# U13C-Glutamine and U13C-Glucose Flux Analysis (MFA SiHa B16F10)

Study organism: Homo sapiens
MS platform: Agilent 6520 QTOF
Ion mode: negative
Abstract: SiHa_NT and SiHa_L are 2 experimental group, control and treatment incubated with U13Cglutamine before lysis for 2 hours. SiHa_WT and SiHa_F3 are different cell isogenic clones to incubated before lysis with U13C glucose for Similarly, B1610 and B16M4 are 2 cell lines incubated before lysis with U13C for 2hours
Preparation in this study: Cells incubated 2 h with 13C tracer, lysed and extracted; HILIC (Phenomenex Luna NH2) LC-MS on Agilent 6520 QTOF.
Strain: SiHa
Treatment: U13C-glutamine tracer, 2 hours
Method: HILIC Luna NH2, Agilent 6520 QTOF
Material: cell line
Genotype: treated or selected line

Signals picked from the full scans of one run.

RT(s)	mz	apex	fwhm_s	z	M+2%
1162	356.842	9.9e2	16	-	-
1163	270.931	3.2e3	30	-	-
1163	408.825	9.9e2	22	-	-
1164	332.853	1.1e3	6	-	-
1165	550.766	1.2e3	43	-	-
1165	457.827	9.8e2	8	-	-
1166	338.987	2.5e3	22	-	-
1166	230.859	2.0e3	11	-	-
1166	314.883	1.0e3	16	-	-
1167	285.094	1.1e3	11	-	-
1168	447.276	1.4e3	128	-	-
1168	514.946	9.9e2	62	-	-
1170	288.910	2.5e3	106	-	-
1170	364.889	1.9e3	93	-	-
1170	332.878	1.0e3	6	-	-
1171	432.264	1.1e3	91	-	-
1171	473.285	9.7e2	38	-	-
1172	479.976	1.2e3	23	-	-
1172	264.006	1.1e3	15	-	-
1173	270.931	3.3e3	10	-	-
1173	193.904	1.2e3	77	-	-
1173	275.104	9.7e2	7	-	-
1174	134.970	1.2e3	8	-	-
1175	312.986	1.4e3	36	-	-
1175	252.871	1.3e3	8	-	-
1175	193.051	1.3e3	6	-	-
1175	408.819	9.8e2	20	-	-
1176	248.972	2.0e3	60	-	-
1176	271.881	1.8e3	111	-	-
1176	211.079	9.7e2	17	-	-
1177	368.805	1.4e3	78	-	-
1177	382.550	1.1e3	7	-	-
1177	157.124	1.1e3	77	-	-
1178	150.943	1.9e3	72	-	-
1178	177.035	1.6e3	6	-	-
1178	492.796	1.0e3	47	-	-
1179	176.927	2.1e3	22	-	-
1179	449.290	1.8e3	82	1	-
1180	208.935	2.9e3	114	-	-
1181	254.897	1.7e3	16	-	-
